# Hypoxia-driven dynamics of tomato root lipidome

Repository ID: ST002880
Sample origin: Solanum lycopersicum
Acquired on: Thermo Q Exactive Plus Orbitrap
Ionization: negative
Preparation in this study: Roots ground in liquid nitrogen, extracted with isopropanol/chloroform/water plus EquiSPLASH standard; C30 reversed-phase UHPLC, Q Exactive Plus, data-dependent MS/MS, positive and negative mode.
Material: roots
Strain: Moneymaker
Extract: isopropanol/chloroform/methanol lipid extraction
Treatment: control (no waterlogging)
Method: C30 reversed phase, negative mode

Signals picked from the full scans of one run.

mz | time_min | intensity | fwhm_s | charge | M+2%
193.931 | 2.90 | 6.5e4 | 5 | - | -
101.940 | 2.91 | 3.2e5 | 31 | - | -
566.346 | 2.91 | 9.5e4 | 33 | - | -
102.930 | 2.91 | 7.3e4 | 41 | - | -
497.289 | 2.91 | 6.8e4 | 12 | - | -
572.384 | 2.92 | 1.0e5 | 13 | - | -
115.923 | 2.92 | 7.1e4 | 6 | - | -
112.980 | 2.92 | 6.8e4 | 14 | - | -
113.925 | 2.92 | 5.5e5 | 29 | - | -
133.922 | 2.92 | 3.9e5 | 106 | - | -
117.918 | 2.92 | 3.3e5 | 13 | - | -
112.988 | 2.92 | 7.7e4 | 22 | - | -
428.130 | 2.96 | 1.4e5 | 18 | - | -
113.023 | 2.96 | 8.6e4 | 10 | - | -
444.125 | 2.97 | 4.0e5 | 18 | 1 | 7
148.938 | 2.97 | 7.9e4 | 13 | - | -
115.959 | 2.97 | 6.8e4 | 16 | - | -
399.127 | 2.99 | 9.4e4 | 16 | 1 | -
191.919 | 3.02 | 9.1e4 | 119 | - | -
130.928 | 3.03 | 1.8e5 | 21 | - | -
131.914 | 3.03 | 4.6e5 | 39 | - | -
117.935 | 3.03 | 4.1e5 | 25 | - | -
114.933 | 3.03 | 3.2e5 | 100 | - | -
101.940 | 3.03 | 3.2e5 | 29 | - | -
117.918 | 3.03 | 2.9e5 | 3 | - | -
358.109 | 3.03 | 8.1e4 | 5 | - | -
144.978 | 3.04 | 7.3e4 | 14 | - | -
478.294 | 3.05 | 8.1e4 | 12 | - | -
484.332 | 3.07 | 2.0e5 | 12 | - | -
144.866 | 3.08 | 7.1e4 | 21 | - | -
129.935 | 3.09 | 7.6e4 | 42 | - | -
295.228 | 3.10 | 1.3e5 | 10 | 1 | -
100.924 | 3.11 | 3.8e5 | 5 | - | -
117.918 | 3.11 | 2.7e5 | 5 | - | -
524.299 | 3.13 | 1.4e5 | 14 | - | -
128.927 | 3.13 | 7.5e4 | 12 | - | -
115.879 | 3.18 | 6.4e4 | 18 | - | -
341.857 | 3.19 | 1.9e5 | 16 | - | -
557.359 | 3.19 | 1.0e5 | 16 | 1 | -
340.860 | 3.19 | 6.6e4 | 21 | - | -
142.928 | 3.20 | 5.7e5 | 6 | - | -
145.086 | 3.20 | 8.3e4 | 7 | - | -
145.049 | 3.21 | 3.2e5 | 11 | - | -
342.855 | 3.21 | 1.9e5 | 202 | - | -
261.914 | 3.21 | 6.6e4 | 64 | - | -
257.908 | 3.23 | 5.4e5 | 109 | - | -
131.034 | 3.23 | 2.1e5 | 7 | - | -
213.918 | 3.23 | 1.8e5 | 166 | - | -
251.041 | 3.23 | 1.6e5 | 6 | - | -
181.889 | 3.23 | 1.2e5 | 13 | - | -
221.081 | 3.23 | 1.2e5 | 6 | 1 | -
158.990 | 3.23 | 9.2e4 | 6 | - | -
103.039 | 3.23 | 9.1e4 | 13 | - | -
193.931 | 3.23 | 8.3e4 | 37 | - | -
210.916 | 3.23 | 7.8e4 | 10 | - | -
258.909 | 3.23 | 6.8e4 | 41 | - | -
186.113 | 3.23 | 6.8e4 | 7 | - | -
185.081 | 3.23 | 6.7e4 | 6 | - | -
143.034 | 3.23 | 6.6e4 | 6 | - | -
409.236 | 3.23 | 6.3e4 | 21 | - | -
163.896 | 3.25 | 3.7e5 | 20 | - | -
179.891 | 3.25 | 3.3e5 | 16 | - | -
163.024 | 3.25 | 2.8e5 | 5 | - | -
205.839 | 3.25 | 2.1e5 | 7 | - | -
113.022 | 3.25 | 1.2e5 | 4 | - | -
112.980 | 3.25 | 1.1e5 | 9 | - | -
215.868 | 3.25 | 9.7e4 | 7 | - | -
155.865 | 3.25 | 8.0e4 | 6 | - | -
247.880 | 3.25 | 7.4e4 | 6 | - | -
169.862 | 3.25 | 7.2e4 | 7 | - | -
131.070 | 3.25 | 6.9e4 | 7 | - | -
197.807 | 3.27 | 4.2e5 | 6 | - | -
195.810 | 3.27 | 3.4e5 | 7 | - | -
117.018 | 3.27 | 1.2e5 | 8 | - | -
153.867 | 3.27 | 1.0e5 | 7 | - | -
231.884 | 3.27 | 6.4e4 | 7 | - | -
187.097 | 3.28 | 3.0e5 | 6 | - | -
279.072 | 3.28 | 3.0e5 | 6 | - | -
293.176 | 3.28 | 2.6e5 | 9 | 1 | -
173.081 | 3.28 | 2.5e5 | 7 | - | -
226.978 | 3.28 | 2.5e5 | 6 | - | -
219.014 | 3.28 | 1.6e5 | 7 | - | -
159.065 | 3.28 | 1.5e5 | 6 | - | -
112.988 | 3.28 | 1.2e5 | 13 | - | -
129.018 | 3.28 | 8.5e4 | 8 | - | -
113.023 | 3.28 | 8.5e4 | 15 | - | -
112.987 | 3.28 | 7.7e4 | 7 | - | -
136.890 | 3.29 | 2.3e5 | 14 | - | -
199.804 | 3.29 | 2.0e5 | 6 | - | -
207.836 | 3.29 | 1.8e5 | 6 | - | -
128.034 | 3.29 | 1.3e5 | 12 | - | -
165.893 | 3.29 | 1.2e5 | 14 | - | -
135.894 | 3.30 | 1.0e5 | 10 | - | -
293.870 | 3.30 | 7.8e4 | 16 | - | -
217.865 | 3.30 | 6.3e4 | 7 | - | -
117.918 | 3.31 | 2.5e5 | 11 | - | -
142.928 | 3.34 | 5.5e5 | 2 | - | -
144.928 | 3.34 | 8.2e4 | 20 | - | -
115.915 | 3.36 | 6.6e4 | 4 | - | -
117.918 | 3.37 | 2.7e5 | 4 | - | -
